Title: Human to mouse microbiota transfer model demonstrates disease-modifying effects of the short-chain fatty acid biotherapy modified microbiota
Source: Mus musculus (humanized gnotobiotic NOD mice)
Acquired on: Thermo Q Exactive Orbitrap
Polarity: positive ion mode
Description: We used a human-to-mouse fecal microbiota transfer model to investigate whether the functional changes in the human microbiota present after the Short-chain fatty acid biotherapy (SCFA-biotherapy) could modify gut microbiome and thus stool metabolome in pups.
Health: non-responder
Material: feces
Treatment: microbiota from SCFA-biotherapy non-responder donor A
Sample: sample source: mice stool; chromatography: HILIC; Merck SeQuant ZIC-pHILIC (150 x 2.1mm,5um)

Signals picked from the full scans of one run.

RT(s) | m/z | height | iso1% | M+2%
252 | 355.248 | 1.3e6 | - | -
252 | 476.273 | 1.1e6 | - | -
253 | 443.382 | 1.2e6 | - | -
253 | 555.312 | 1.2e6 | - | -
253 | 480.345 | 1.1e6 | - | -
253 | 425.309 | 1.1e6 | - | -
253 | 171.113 | 9.9e5 | - | -
254 | 346.259 | 3.2e6 | 30 | -
254 | 376.223 | 2.2e6 | - | -
254 | 505.267 | 1.7e6 | - | -
254 | 573.294 | 1.3e6 | - | -
254 | 427.265 | 1.2e6 | - | -
254 | 405.304 | 1.0e6 | - | -
255 | 195.139 | 1.3e6 | - | -
255 | 473.363 | 1.2e6 | - | -
256 | 483.334 | 2.1e6 | - | -
256 | 416.225 | 1.7e6 | - | -
258 | 533.332 | 2.4e6 | 35 | -
258 | 553.296 | 2.1e6 | - | -
258 | 594.337 | 1.3e6 | - | -
259 | 410.291 | 1.6e6 | - | -
260 | 426.262 | 4.3e6 | - | -
260 | 385.213 | 2.6e6 | - | -
260 | 330.240 | 1.6e6 | - | -
260 | 360.214 | 1.2e6 | - | -
260 | 341.211 | 1.1e6 | - | -
261 | 307.203 | 1.4e6 | - | -
261 | 567.319 | 1.3e6 | - | -
262 | 593.334 | 3.4e6 | - | -
262 | 180.102 | 1.7e6 | - | -
263 | 305.187 | 3.4e6 | 31 | -
263 | 456.298 | 1.4e6 | - | -
263 | 386.217 | 1.4e6 | - | -
264 | 394.228 | 1.5e6 | - | -
264 | 313.177 | 1.5e6 | - | -
264 | 357.264 | 1.4e6 | - | -
264 | 335.222 | 1.4e6 | - | -
265 | 457.368 | 4.2e6 | 33 | -
265 | 624.447 | 3.3e6 | - | -
265 | 361.295 | 1.5e6 | - | -
265 | 464.241 | 1.3e6 | - | -
265 | 591.312 | 1.2e6 | - | -
266 | 518.350 | 3.6e6 | - | -
266 | 797.469 | 2.1e6 | 60 | -
266 | 412.270 | 2.2e6 | - | -
266 | 420.276 | 1.2e6 | - | -
266 | 360.142 | 1.1e6 | - | -
267 | 410.255 | 1.4e6 | - | -
268 | 456.332 | 4.2e6 | 38 | -
268 | 364.189 | 2.4e6 | - | -
268 | 471.347 | 2.3e6 | 29 | -
268 | 359.222 | 1.9e6 | - | -
268 | 494.322 | 1.5e6 | - | -
268 | 359.279 | 1.3e6 | - | -
269 | 554.297 | 1.4e6 | - | -
269 | 944.529 | 1.3e6 | - | -
270 | 301.071 | 1.1e6 | - | -
271 | 431.219 | 3.2e6 | - | -
271 | 439.357 | 2.1e6 | 39 | -
271 | 343.284 | 1.1e6 | - | -
271 | 443.219 | 1.1e6 | - | -
271 | 393.152 | 1.0e6 | - | -
272 | 442.282 | 3.3e6 | - | -
272 | 379.306 | 1.5e6 | - | -
273 | 416.248 | 1.9e6 | - | -
273 | 455.351 | 1.9e6 | - | -
273 | 253.071 | 1.6e6 | - | -
273 | 375.275 | 1.5e6 | - | -
273 | 404.172 | 1.1e6 | - | -
274 | 377.290 | 2.2e6 | - | -
274 | 445.300 | 1.4e6 | - | -
274 | 325.155 | 9.9e5 | - | -
274 | 402.156 | 9.8e5 | - | -
275 | 943.528 | 2.6e6 | - | -
275 | 477.272 | 2.0e6 | - | -
275 | 424.235 | 1.0e6 | - | -
275 | 377.233 | 1.8e6 | - | -
275 | 351.216 | 1.4e6 | - | -
276 | 368.218 | 1.1e6 | - | -
276 | 381.118 | 1.0e6 | - | -
277 | 231.171 | 5.2e6 | - | -
277 | 621.314 | 5.0e6 | - | -
277 | 386.254 | 2.0e6 | - | -
277 | 418.261 | 1.9e6 | - | -
277 | 437.302 | 1.8e6 | - | -
277 | 338.124 | 1.8e6 | - | -
277 | 430.281 | 1.6e6 | - | -
277 | 604.306 | 1.4e6 | - | -
277 | 388.270 | 1.3e6 | - | -
277 | 398.229 | 1.0e6 | - | -
278 | 444.296 | 3.9e6 | - | -
278 | 450.177 | 3.9e6 | 37 | -
278 | 306.134 | 3.6e6 | - | -
278 | 428.301 | 2.6e6 | 33 | -
278 | 434.181 | 1.9e6 | - | -
278 | 255.087 | 1.8e6 | - | -
278 | 498.325 | 1.5e6 | - | -
279 | 448.282 | 4.0e6 | 28 | -
279 | 239.150 | 1.4e6 | - | -
279 | 915.498 | 1.1e6 | - | -
280 | 411.238 | 3.0e6 | - | -
280 | 402.286 | 2.3e6 | - | -
280 | 430.316 | 2.1e6 | 41 | -
280 | 332.182 | 1.8e6 | - | -
280 | 571.306 | 1.4e6 | - | -
280 | 521.298 | 1.3e6 | - | -
280 | 239.139 | 1.2e6 | - | -
280 | 561.329 | 1.1e6 | - | -
281 | 510.328 | 4.1e6 | 28 | -
281 | 603.303 | 3.5e6 | - | -
281 | 442.245 | 2.1e6 | - | -
281 | 329.233 | 1.6e6 | - | -
281 | 539.345 | 1.5e6 | - | -
281 | 195.124 | 1.4e6 | - | -
281 | 635.339 | 1.3e6 | - | -
281 | 389.196 | 1.2e6 | - | -
281 | 445.263 | 1.1e6 | - | -
282 | 434.257 | 4.8e6 | 26 | -
282 | 450.297 | 3.9e6 | - | -
282 | 466.292 | 3.3e6 | - | -
282 | 545.292 | 3.1e6 | - | -
282 | 375.216 | 2.9e6 | - | -
282 | 547.310 | 2.4e6 | 52 | -
282 | 622.317 | 2.2e6 | 28 | -
282 | 292.213 | 2.0e6 | - | -
282 | 404.265 | 1.9e6 | - | -
282 | 333.207 | 1.9e6 | - | -
282 | 458.277 | 1.7e6 | - | -
282 | 543.276 | 1.7e6 | - | -
282 | 349.201 | 1.7e6 | - | -
282 | 404.210 | 1.7e6 | - | -
282 | 430.226 | 1.6e6 | - | -
282 | 395.243 | 1.6e6 | - | -
282 | 349.259 | 1.5e6 | - | -
282 | 408.240 | 1.4e6 | - | -
282 | 402.195 | 1.3e6 | - | -
282 | 555.341 | 1.3e6 | - | -
282 | 372.239 | 1.2e6 | - | -
282 | 426.293 | 1.1e6 | - | -
282 | 450.252 | 1.1e6 | - | -
282 | 407.182 | 1.0e6 | - | -
283 | 412.239 | 2.9e6 | - | -
283 | 347.243 | 2.1e6 | - | -
283 | 496.306 | 2.0e6 | - | -
283 | 484.302 | 2.0e6 | - | -
283 | 414.254 | 1.3e6 | - | -
283 | 406.225 | 1.2e6 | - | -
283 | 470.229 | 1.1e6 | - | -
284 | 482.257 | 1.2e6 | - | -
284 | 462.266 | 1.1e6 | - | -
284 | 378.249 | 1.1e6 | - | -
284 | 384.239 | 1.1e6 | - | -
284 | 524.258 | 9.9e5 | - | -
285 | 650.336 | 1.2e6 | - | -
287 | 374.327 | 3.3e6 | 20 | -
287 | 455.296 | 1.9e6 | - | -
287 | 416.172 | 1.3e6 | - | -
287 | 519.354 | 1.2e6 | - | -
287 | 171.113 | 1.0e6 | - | -
288 | 377.267 | 1.0e6 | - | -
289 | 501.322 | 1.3e6 | - | -
289 | 264.241 | 9.8e5 | - | -
290 | 457.368 | 3.6e6 | - | -
290 | 341.171 | 3.3e6 | - | -
290 | 337.274 | 3.2e6 | - | -
290 | 586.342 | 3.0e6 | - | -
290 | 357.301 | 2.1e6 | 25 | -
290 | 429.269 | 1.4e6 | - | -
291 | 426.250 | 1.8e6 | - | -
291 | 426.259 | 1.8e6 | - | -
291 | 307.203 | 1.2e6 | - | -
291 | 462.225 | 1.2e6 | - | -
291 | 915.496 | 1.0e6 | - | -
292 | 424.307 | 4.0e6 | - | -
292 | 279.172 | 3.1e6 | - | -
292 | 407.205 | 1.5e6 | - | -
292 | 455.352 | 1.4e6 | - | -
292 | 1107.560 | 1.3e6 | - | -
293 | 367.211 | 1.8e6 | - | -
293 | 324.217 | 1.7e6 | - | -
293 | 625.450 | 1.5e6 | - | -
293 | 534.341 | 1.2e6 | - | -
293 | 363.194 | 1.2e6 | - | -
293 | 437.274 | 1.0e6 | - | -
294 | 393.228 | 2.6e6 | - | -
294 | 373.276 | 2.1e6 | - | -
294 | 423.274 | 1.8e6 | - | -
294 | 285.182 | 1.7e6 | - | -
294 | 355.264 | 1.4e6 | - | -
294 | 246.190 | 1.3e6 | - | -
294 | 316.225 | 1.1e6 | - | -
294 | 587.342 | 1.1e6 | - | -
294 | 360.140 | 1.0e6 | - | -
294 | 444.260 | 4.7e6 | 24 | -
294 | 327.217 | 3.3e6 | - | -
294 | 265.155 | 2.8e6 | - | -
294 | 292.213 | 2.7e6 | - | -
294 | 336.192 | 2.5e6 | - | -
294 | 409.222 | 2.5e6 | - | -
294 | 534.294 | 2.1e6 | - | -
294 | 458.276 | 1.9e6 | - | -
294 | 357.206 | 1.9e6 | - | -
294 | 410.223 | 1.7e6 | - | -
294 | 350.173 | 1.7e6 | - | -
294 | 394.198 | 1.7e6 | - | -
294 | 343.187 | 1.6e6 | - | -
294 | 398.229 | 1.6e6 | - | -
294 | 365.194 | 1.5e6 | - | -
294 | 376.187 | 1.5e6 | - | -
294 | 369.227 | 1.4e6 | - | -
294 | 239.165 | 1.4e6 | - | -
294 | 350.207 | 1.2e6 | - | -
294 | 448.238 | 1.2e6 | - | -
294 | 324.193 | 1.2e6 | - | -
294 | 407.280 | 1.1e6 | - | -
294 | 520.279 | 1.0e6 | - | -
294 | 221.154 | 1.0e6 | - | -
294 | 443.250 | 9.8e5 | - | -
295 | 434.257 | 4.4e6 | 22 | -
295 | 402.250 | 3.7e6 | 40 | -
295 | 291.196 | 3.6e6 | - | -
295 | 263.141 | 3.4e6 | - | -
295 | 545.291 | 2.8e6 | - | -
295 | 446.276 | 2.8e6 | 28 | -
295 | 325.201 | 2.6e6 | - | -
295 | 338.172 | 2.4e6 | - | -
295 | 469.311 | 2.3e6 | - | -
295 | 271.166 | 2.3e6 | - | -
295 | 364.270 | 2.2e6 | - | -
295 | 373.200 | 2.0e6 | - | -
295 | 360.238 | 1.9e6 | - | -
295 | 354.204 | 1.8e6 | - | -
295 | 332.219 | 1.6e6 | - | -
295 | 339.194 | 1.6e6 | - | -
295 | 400.270 | 1.6e6 | - | -
295 | 425.241 | 1.5e6 | - | -
295 | 245.139 | 1.5e6 | - | -
295 | 328.223 | 1.5e6 | - | -
295 | 388.188 | 1.5e6 | - | -
295 | 342.203 | 1.5e6 | - | -
295 | 289.178 | 1.4e6 | - | -
295 | 321.182 | 1.4e6 | - | -
295 | 275.161 | 1.3e6 | - | -
295 | 283.166 | 1.3e6 | - | -
295 | 413.253 | 1.3e6 | - | -
295 | 409.197 | 1.3e6 | - | -
295 | 351.193 | 1.3e6 | - | -
295 | 137.096 | 1.3e6 | - | -
295 | 257.175 | 1.2e6 | - | -
295 | 393.168 | 1.2e6 | - | -
295 | 255.160 | 1.2e6 | - | -
295 | 315.194 | 1.2e6 | - | -
295 | 290.197 | 1.2e6 | - | -
295 | 273.184 | 1.2e6 | - | -
295 | 406.195 | 1.2e6 | - | -
295 | 358.223 | 1.1e6 | - | -
295 | 243.135 | 1.1e6 | - | -
295 | 273.170 | 1.1e6 | - | -
295 | 382.223 | 1.1e6 | - | -
295 | 650.338 | 1.1e6 | - | -
295 | 244.155 | 1.0e6 | - | -
295 | 412.306 | 1.0e6 | - | -
295 | 281.175 | 1.0e6 | - | -
295 | 323.199 | 1.0e6 | - | -
296 | 332.182 | 3.8e6 | - | -
296 | 347.243 | 3.1e6 | - | -
296 | 378.249 | 2.7e6 | - | -
296 | 535.276 | 2.6e6 | - | -
296 | 425.193 | 2.6e6 | - | -
296 | 325.177 | 2.5e6 | - | -
296 | 345.228 | 2.2e6 | - | -
296 | 496.305 | 2.1e6 | - | -
296 | 573.325 | 2.0e6 | - | -
296 | 333.157 | 2.0e6 | - | -
296 | 334.178 | 2.0e6 | - | -
296 | 302.208 | 1.9e6 | - | -
296 | 460.255 | 1.9e6 | - | -
296 | 518.262 | 1.8e6 | - | -
296 | 343.211 | 1.7e6 | - | -
296 | 251.165 | 1.7e6 | - | -
296 | 322.177 | 1.6e6 | - | -
296 | 307.191 | 1.6e6 | - | -
296 | 359.228 | 1.6e6 | - | -
296 | 400.233 | 1.4e6 | - | -
296 | 379.187 | 1.2e6 | - | -
296 | 237.149 | 1.2e6 | - | -
296 | 422.220 | 1.2e6 | - | -
296 | 299.161 | 1.2e6 | - | -
296 | 348.193 | 1.2e6 | - | -
296 | 341.194 | 1.2e6 | - | -
296 | 427.232 | 1.1e6 | - | -
297 | 326.173 | 2.2e6 | - | -
297 | 227.128 | 2.1e6 | - | -
297 | 484.303 | 2.1e6 | - | -
297 | 452.239 | 1.9e6 | - | -
297 | 358.198 | 1.8e6 | - | -
297 | 467.251 | 1.8e6 | - | -
297 | 437.195 | 1.5e6 | - | -
297 | 442.199 | 1.4e6 | - | -
297 | 293.150 | 1.3e6 | - | -
297 | 335.125 | 1.2e6 | - | -
297 | 397.199 | 1.2e6 | - | -
297 | 471.222 | 1.1e6 | - | -
298 | 391.210 | 4.7e6 | - | -
298 | 318.167 | 1.7e6 | - | -
298 | 340.188 | 1.7e6 | - | -
298 | 213.124 | 1.7e6 | - | -
298 | 367.187 | 1.6e6 | - | -
298 | 347.161 | 1.4e6 | - | -
298 | 307.166 | 1.2e6 | - | -
299 | 578.280 | 1.1e6 | - | -
300 | 395.182 | 2.3e6 | - | -
300 | 380.265 | 1.4e6 | - | -
302 | 450.224 | 1.6e6 | - | -
302 | 423.177 | 1.3e6 | - | -
304 | 426.260 | 1.2e6 | - | -
304 | 452.317 | 1.1e6 | - | -
304 | 177.055 | 1.1e6 | - | -
304 | 520.340 | 1.1e6 | - | -
305 | 625.451 | 1.7e6 | - | -
307 | 389.201 | 1.2e6 | - | -
307 | 461.195 | 9.8e5 | - | -
308 | 360.142 | 1.2e6 | - | -
308 | 362.160 | 1.1e6 | - | -
309 | 222.113 | 2.7e6 | - | -
309 | 483.334 | 1.3e6 | - | -
309 | 480.314 | 1.3e6 | - | -
309 | 253.144 | 1.2e6 | - | -
309 | 292.213 | 1.1e6 | - | -
309 | 331.082 | 1.1e6 | - | -
311 | 194.118 | 1.9e6 | - | -
311 | 375.156 | 1.4e6 | - | -
311 | 213.149 | 1.0e6 | - | -
312 | 334.178 | 1.2e6 | - | -
312 | 325.139 | 9.9e5 | - | -
313 | 385.214 | 3.2e6 | 40 | -
313 | 442.317 | 2.9e6 | 34 | -
313 | 297.181 | 2.2e6 | - | -
313 | 479.214 | 2.2e6 | - | -
313 | 363.156 | 2.0e6 | - | -
313 | 333.145 | 1.7e6 | - | -
313 | 444.214 | 1.6e6 | - | -
313 | 441.203 | 1.5e6 | - | -
313 | 256.098 | 1.4e6 | - | -
313 | 432.219 | 1.4e6 | - | -
313 | 383.183 | 1.3e6 | - | -
313 | 378.175 | 1.2e6 | - | -
313 | 409.166 | 1.2e6 | - | -
313 | 361.176 | 1.1e6 | - | -
313 | 299.127 | 1.1e6 | - | -
313 | 290.102 | 1.1e6 | - | -
314 | 355.187 | 4.6e6 | - | -
314 | 506.280 | 3.2e6 | 51 | -
314 | 323.161 | 2.5e6 | - | -
314 | 369.167 | 2.0e6 | - | -
314 | 390.155 | 1.7e6 | - | -
314 | 407.183 | 1.6e6 | - | -
314 | 314.173 | 1.3e6 | - | -
314 | 381.167 | 1.3e6 | - | -
314 | 257.150 | 1.3e6 | - | -
314 | 427.219 | 1.1e6 | - | -
314 | 338.174 | 1.1e6 | - | -
314 | 378.197 | 1.1e6 | - | -
314 | 278.139 | 1.0e6 | - | -
314 | 273.145 | 1.0e6 | - | -
314 | 433.168 | 9.9e5 | - | -
314 | 306.134 | 4.2e6 | - | -
314 | 240.124 | 3.8e6 | - | -
314 | 364.138 | 3.1e6 | - | -
314 | 242.114 | 2.8e6 | - | -
314 | 355.151 | 1.7e6 | - | -
314 | 420.166 | 1.6e6 | - | -
314 | 296.162 | 1.5e6 | - | -
314 | 389.171 | 1.5e6 | - | -
314 | 335.126 | 1.3e6 | - | -
314 | 232.155 | 1.3e6 | - | -
314 | 300.158 | 1.3e6 | - | -
314 | 319.166 | 1.2e6 | - | -
314 | 232.174 | 1.1e6 | - | -
314 | 305.150 | 1.1e6 | - | -
314 | 271.154 | 1.1e6 | - | -
314 | 290.197 | 1.1e6 | - | -
314 | 448.162 | 1.1e6 | - | -
314 | 356.170 | 1.0e6 | - | -
314 | 261.146 | 1.0e6 | - | -
315 | 431.218 | 3.6e6 | - | -
315 | 498.325 | 3.1e6 | - | -
315 | 311.161 | 3.1e6 | - | -
315 | 335.161 | 2.7e6 | - | -
315 | 658.199 | 2.2e6 | - | -
315 | 269.151 | 2.0e6 | - | -
315 | 376.139 | 1.9e6 | - | -
315 | 337.177 | 1.8e6 | - | -
315 | 278.197 | 1.7e6 | - | -
315 | 408.213 | 1.6e6 | - | -
315 | 239.150 | 1.5e6 | - | -
315 | 424.200 | 1.5e6 | - | -
315 | 317.173 | 1.3e6 | - | -
315 | 542.271 | 1.2e6 | - | -
315 | 438.177 | 1.2e6 | - | -
